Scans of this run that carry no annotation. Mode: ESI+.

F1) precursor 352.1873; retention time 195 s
#1 86.0974: 4.4
#2 123.0538: 5.7
#3 125.0716: 3.8
#4 126.0558: 3.0
#5 129.1076: 3.0
#6 137.0698: 4.3
#7 138.0576: 3.5
#8 151.0626: 4.3
#9 161.1094: 5.7
#10 165.1058: 3.6
#11 179.0820: 7.6
#12 179.1188: 80.5
#13 180.1210: 10.4
#14 183.0972: 3.2
#15 185.0582: 3.1
#16 193.1255: 3.9
#17 194.1152: 5.3
#18 207.1151: 11.3
#19 235.1080: 100.0
#20 236.1118: 11.5
#21 262.1187: 4.8
#22 279.2016: 4.2
#23 307.0535: 3.3
#24 345.1639: 3.1
#25 350.1988: 3.6
#26 352.1880: 53.1

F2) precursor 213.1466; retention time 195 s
#1 86.0982: 8.3
#2 92.0526: 9.9
#3 99.0609: 13.7
#4 123.0787: 6.4
#5 145.0745: 13.4
#6 151.0954: 5.4
#7 155.1475: 7.0
#8 172.9548: 6.7
#9 185.1185: 4.5
#10 190.9701: 4.2
#11 196.1710: 6.7
#12 213.1473: 100.0

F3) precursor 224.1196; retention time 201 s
#1 84.0816: 100.0
#2 86.0993: 51.1
#3 93.0682: 58.1
#4 110.0693: 67.4
#5 111.0816: 76.7
#6 113.9638: 25.6
#7 115.0209: 46.5
#8 123.0935: 48.8
#9 129.0715: 72.1
#10 135.0524: 58.1
#11 141.0011: 72.1
#12 142.0612: 48.8
#13 143.0569: 72.1
#14 144.0340: 74.4
#15 149.0981: 46.5
#16 154.0681: 86.0
#17 155.0591: 53.5
#18 168.0707: 65.1
#19 194.1072: 90.7
#20 196.9789: 27.9
#21 197.8324: 30.2
#22 201.0019: 41.8
#23 201.1870: 44.2
#24 203.0530: 46.5
#25 208.0909: 53.5

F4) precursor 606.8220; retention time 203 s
#1 119.0471: 4.5
#2 136.0751: 57.0
#3 137.0807: 7.4
#4 155.0814: 10.0
#5 183.1528: 4.8
#6 213.0849: 6.7
#7 215.1351: 4.2
#8 217.1336: 8.4
#9 229.1526: 6.5
#10 230.1146: 100.0
#11 231.1165: 17.6
#12 245.1342: 7.5
#13 337.2220: 19.1
#14 344.1794: 7.6
#15 365.2211: 18.7
#16 366.2249: 4.4
#17 375.1885: 6.1
#18 399.2006: 5.4
#19 428.2039: 4.3
#20 472.2457: 8.5
#21 473.2115: 4.9
#22 489.2372: 4.4
#23 512.2800: 4.8
#24 543.1295: 4.4
#25 581.3559: 5.6
#26 594.3204: 12.3
#27 604.2626: 4.3
#28 604.3060: 7.5

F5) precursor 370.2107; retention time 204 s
#1 86.0956: 17.3
#2 132.1006: 3.0
#3 160.0491: 14.8
#4 178.0610: 53.3
#5 179.0646: 14.0
#6 183.1514: 11.4
#7 184.1528: 5.8
#8 188.0453: 10.9
#9 206.0561: 47.3
#10 207.0567: 3.8
#11 211.1461: 7.8
#12 212.1462: 3.3
#13 229.1552: 60.0
#14 230.1563: 3.4
#15 273.1344: 100.0
#16 274.1335: 13.5
#17 301.1295: 59.9
#18 302.1339: 6.8

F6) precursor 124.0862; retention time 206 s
#1 83.0585: 11.9
#2 96.0413: 8.6
#3 106.0722: 15.6
#4 124.0860: 100.0

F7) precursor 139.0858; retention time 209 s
#1 80.0500: 9.2
#2 80.9469: 8.9
#3 96.0542: 7.5
#4 97.9938: 6.5
#5 108.0620: 7.5
#6 118.0204: 15.8
#7 121.0379: 9.9
#8 121.0638: 14.0
#9 121.0786: 14.0
#10 139.0892: 100.0

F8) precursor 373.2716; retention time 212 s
#1 109.1011: 12.8
#2 126.0199: 12.8
#3 147.1149: 15.3
#4 159.1143: 21.7
#5 169.1126: 12.8
#6 174.0640: 14.3
#7 180.0371: 16.7
#8 185.0948: 15.8
#9 185.1251: 27.6
#10 225.0788: 15.8
#11 227.1166: 12.3
#12 237.1825: 16.3
#13 243.1684: 12.8
#14 244.1137: 16.3
#15 244.1841: 17.7
#16 250.9500: 21.2
#17 269.1234: 15.8
#18 307.1837: 12.8
#19 310.1726: 17.2
#20 317.9789: 18.7
#21 318.1206: 16.7
#22 324.3123: 11.8
#23 327.9992: 20.2
#24 328.1442: 14.3
#25 328.9972: 13.3
#26 355.2671: 100.0
#27 356.2730: 17.7
#28 373.2736: 18.7

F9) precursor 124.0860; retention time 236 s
#1 83.0682: 10.0
#2 84.0562: 9.2
#3 84.9565: 13.5
#4 124.0862: 100.0

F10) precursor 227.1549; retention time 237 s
#1 95.0590: 3.4
#2 117.0706: 4.6
#3 119.0798: 4.3
#4 120.0702: 5.5
#5 121.0765: 27.2
#6 122.0793: 7.6
#7 139.0878: 17.9
#8 143.9971: 4.1
#9 146.0637: 5.2
#10 149.0090: 6.4
#11 157.1039: 6.2
#12 162.0082: 4.3
#13 171.1151: 3.0
#14 181.0963: 4.6
#15 185.0879: 5.3
#16 186.1434: 2.7
#17 186.9317: 5.9
#18 196.1078: 3.7
#19 197.1053: 2.3
#20 198.0279: 3.0
#21 208.0950: 3.6
#22 209.1005: 6.6
#23 210.1169: 6.9
#24 211.1216: 11.9
#25 212.1286: 6.8
#26 221.9266: 3.2
#27 227.1566: 100.0

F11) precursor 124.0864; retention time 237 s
#1 84.0414: 13.8
#2 97.0753: 7.4
#3 107.0546: 8.3
#4 114.9650: 4.9
#5 124.0854: 100.0

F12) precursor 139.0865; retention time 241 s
#1 96.0588: 8.6
#2 100.0377: 8.0
#3 109.0753: 6.5
#4 110.0624: 6.2
#5 121.0299: 6.0
#6 121.0745: 23.8
#7 139.0884: 100.0

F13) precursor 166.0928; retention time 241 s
#1 84.9589: 8.9
#2 102.9728: 5.8
#3 110.0572: 15.6
#4 112.0365: 18.2
#5 120.0807: 100.0
#6 121.0772: 17.3
#7 124.0881: 55.6
#8 125.0692: 23.6
#9 125.9798: 24.4
#10 135.0862: 8.0
#11 139.1195: 10.2
#12 142.0275: 10.2
#13 144.9991: 6.2
#14 162.0126: 21.8

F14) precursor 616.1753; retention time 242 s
#1 212.9135: 9.6
#2 228.9122: 11.6
#3 229.1566: 7.4
#4 229.9283: 7.9
#5 242.9299: 7.4
#6 243.9382: 14.2
#7 245.9337: 18.0
#8 246.9218: 16.2
#9 247.9330: 7.7
#10 290.9230: 13.5
#11 311.9536: 10.1
#12 437.1932: 11.1
#13 477.9856: 14.3
#14 481.0800: 7.4
#15 481.1286: 9.8
#16 482.1203: 9.8
#17 483.1298: 9.8
#18 484.1294: 8.0
#19 495.1464: 7.7
#20 496.1188: 7.5
#21 497.1388: 36.5
#22 498.1423: 50.6
#23 499.1568: 21.9
#24 540.0075: 10.1
#25 557.1599: 72.9
#26 558.0065: 7.5
#27 558.1635: 36.7
#28 616.1763: 100.0

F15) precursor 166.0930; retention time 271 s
#1 78.0361: 5.1
#2 82.0256: 9.0
#3 97.9975: 8.5
#4 102.9629: 14.5
#5 103.0516: 17.9
#6 106.0418: 11.1
#7 120.0851: 56.0
#8 121.0881: 5.6
#9 124.0861: 100.0
#10 125.0728: 12.0
#11 126.0212: 4.7
#12 131.9694: 10.3
#13 137.1075: 12.0
#14 140.0137: 11.5
#15 143.9992: 19.2
#16 149.0641: 14.1
#17 150.0554: 7.3

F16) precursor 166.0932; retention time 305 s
#1 84.9583: 42.3
#2 97.9923: 10.3
#3 102.9672: 14.0
#4 104.0477: 9.2
#5 111.0896: 8.5
#6 120.0823: 100.0
#7 121.0874: 22.1
#8 124.0668: 12.9
#9 124.0887: 46.3
#10 125.9752: 12.9
#11 140.0259: 8.1
#12 143.9931: 5.5
#13 148.0851: 11.8
#14 154.0482: 8.8
#15 154.0664: 9.2
#16 166.0945: 82.7

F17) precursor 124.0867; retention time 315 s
#1 82.0664: 5.6
#2 96.0725: 4.9
#3 106.0736: 16.6
#4 124.0852: 100.0

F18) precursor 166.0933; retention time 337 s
#1 84.0463: 7.2
#2 84.9585: 12.6
#3 107.0565: 8.0
#4 108.0782: 9.6
#5 120.0800: 59.0
#6 121.0222: 3.8
#7 123.0899: 9.9
#8 124.0598: 7.8
#9 124.0852: 91.2
#10 125.0686: 11.3
#11 142.0599: 7.8
#12 143.9954: 7.2
#13 147.0567: 8.6
#14 148.0947: 10.7
#15 149.0267: 10.2
#16 149.1118: 10.5
#17 150.0735: 7.2
#18 162.0018: 6.7
#19 166.0965: 100.0

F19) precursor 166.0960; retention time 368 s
#1 84.0376: 6.6
#2 84.9589: 7.5
#3 85.0362: 6.9
#4 103.0531: 6.3
#5 106.0378: 5.5
#6 120.0798: 50.3
#7 121.0808: 16.4
#8 123.0867: 7.2
#9 124.0864: 100.0
#10 125.0866: 11.8
#11 131.0573: 9.8
#12 135.0865: 6.3
#13 146.8470: 5.2
#14 148.0900: 9.5
#15 149.0307: 7.5
#16 149.0621: 8.3
#17 162.0066: 4.6
#18 166.0967: 95.4

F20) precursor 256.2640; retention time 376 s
#1 83.0856: 10.5
#2 105.0732: 8.3
#3 110.0714: 4.8
#4 116.0715: 13.2
#5 116.1077: 6.1
#6 135.1105: 9.6
#7 140.0488: 7.5
#8 144.1403: 9.6
#9 156.8909: 7.5
#10 180.0609: 6.6
#11 196.9316: 9.6
#12 211.8605: 5.3
#13 212.2050: 11.0
#14 215.0884: 7.9
#15 227.0625: 14.0
#16 232.9083: 8.3
#17 256.2660: 100.0

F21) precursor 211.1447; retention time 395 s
#1 80.9483: 10.9
#2 82.9436: 5.9
#3 86.0980: 20.0
#4 87.1007: 6.9
#5 91.0293: 10.0
#6 98.0516: 10.0
#7 119.0587: 5.6
#8 135.1192: 5.9
#9 139.0305: 8.1
#10 147.1153: 8.8
#11 154.0725: 9.4
#12 168.0731: 13.4
#13 170.0810: 7.5
#14 183.1510: 6.9
#15 184.1572: 5.6
#16 185.1751: 8.1
#17 194.1961: 6.2
#18 211.1460: 100.0

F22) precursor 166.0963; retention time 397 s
#1 84.0430: 5.1
#2 84.9562: 4.5
#3 110.0593: 7.2
#4 120.0796: 26.9
#5 124.0390: 5.3
#6 124.0874: 81.1
#7 125.0861: 15.5
#8 138.0625: 5.9
#9 143.9920: 4.0
#10 150.1023: 7.5
#11 166.0950: 100.0

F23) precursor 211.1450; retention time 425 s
#1 86.0986: 17.2
#2 96.0739: 5.5
#3 98.0633: 22.3
#4 109.0761: 10.1
#5 114.0916: 17.7
#6 135.0054: 8.8
#7 138.0690: 15.6
#8 168.0728: 12.6
#9 169.1000: 11.8
#10 183.1321: 7.1
#11 209.1043: 10.9
#12 211.1413: 100.0

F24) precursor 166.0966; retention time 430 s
#1 84.0495: 3.4
#2 107.0625: 3.2
#3 107.9662: 2.9
#4 108.0387: 3.4
#5 120.0822: 14.1
#6 121.0767: 5.2
#7 122.0529: 6.0
#8 124.0869: 50.4
#9 125.0689: 3.4
#10 125.0912: 7.9
#11 138.1085: 3.7
#12 143.9794: 3.6
#13 143.9954: 3.7
#14 148.0718: 5.5
#15 148.0892: 3.6
#16 166.0975: 100.0

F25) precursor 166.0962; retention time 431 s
#1 83.0554: 7.1
#2 84.0412: 3.9
#3 107.0496: 5.2
#4 108.0606: 5.0
#5 119.9534: 2.9
#6 120.0798: 35.5
#7 124.0870: 58.6
#8 125.0873: 11.9
#9 126.0732: 13.1
#10 139.0949: 6.7
#11 148.0938: 5.0
#12 149.0725: 6.0
#13 150.0933: 3.3
#14 164.1014: 6.0
#15 166.0970: 100.0

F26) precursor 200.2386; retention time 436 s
#1 84.0352: 60.0
#2 155.9721: 66.7
#3 156.9760: 66.7
#4 157.0737: 70.0
#5 159.9408: 53.4
#6 163.0726: 100.0
#7 176.9812: 63.4

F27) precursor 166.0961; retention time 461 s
#1 80.9486: 2.9
#2 84.0441: 10.8
#3 120.0796: 22.2
#4 121.0810: 5.0
#5 123.0862: 5.6
#6 124.0616: 4.6
#7 124.0873: 76.3
#8 125.0735: 10.4
#9 125.0907: 9.3
#10 126.0869: 4.4
#11 148.0870: 17.1
#12 150.0583: 5.2
#13 166.0961: 100.0

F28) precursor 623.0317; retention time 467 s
#1 182.9697: 26.3
#2 204.9757: 21.1
#3 206.9690: 17.5
#4 212.9155: 21.1
#5 225.9300: 23.4
#6 243.9450: 53.9
#7 244.9251: 17.0
#8 245.9400: 100.0
#9 246.9226: 50.3
#10 247.9348: 33.9
#11 267.9428: 23.2
#12 269.9383: 23.5
#13 285.9483: 19.6
#14 287.9469: 33.3
#15 289.9423: 22.2
#16 290.9149: 16.5
#17 290.9295: 18.0
#18 329.9602: 20.4
#19 331.9517: 19.4
#20 351.9590: 22.2
#21 393.9695: 33.2
#22 413.9749: 18.6
#23 415.9772: 26.6
#24 475.9983: 37.3
#25 477.9911: 34.9
#26 540.0021: 63.6
#27 558.0237: 28.0
#28 623.0400: 92.1

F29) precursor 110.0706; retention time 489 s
#1 87.0032: 7.4
#2 97.1348: 3.5
#3 105.9949: 9.9
#4 106.0150: 32.7
#5 110.0703: 100.0

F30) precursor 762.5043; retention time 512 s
#1 101.0699: 2.2
#2 108.0871: 2.5
#3 117.0903: 1.8
#4 120.9673: 2.5
#5 124.9367: 4.0
#6 167.9787: 10.0
#7 175.1407: 1.8
#8 185.9906: 6.1
#9 226.0212: 2.5
#10 301.2120: 4.8
#11 383.1514: 1.9
#12 415.2204: 8.0
#13 416.2234: 2.4
#14 437.2050: 3.8
#15 441.2445: 6.6
#16 442.2386: 2.7
#17 463.2124: 6.0
#18 480.2662: 2.2
#19 506.1961: 2.4
#20 506.2672: 4.2
#21 575.5010: 4.3
#22 577.5240: 2.7
#23 625.4675: 1.8
#24 719.4595: 10.0
#25 720.4651: 4.2
#26 723.4990: 2.7
#27 759.0070: 2.4
#28 762.5024: 100.0

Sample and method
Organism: Escherichia coli
Mass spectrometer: maXis 4G
Preparation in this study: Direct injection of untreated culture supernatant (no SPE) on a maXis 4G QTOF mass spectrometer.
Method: direct injection, maXis 4G
Material: culture supernatant
Setting: American Gut bloom isolates
Extract: untreated, no SPE
Data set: AMG Bloom Attack untreated supernatant
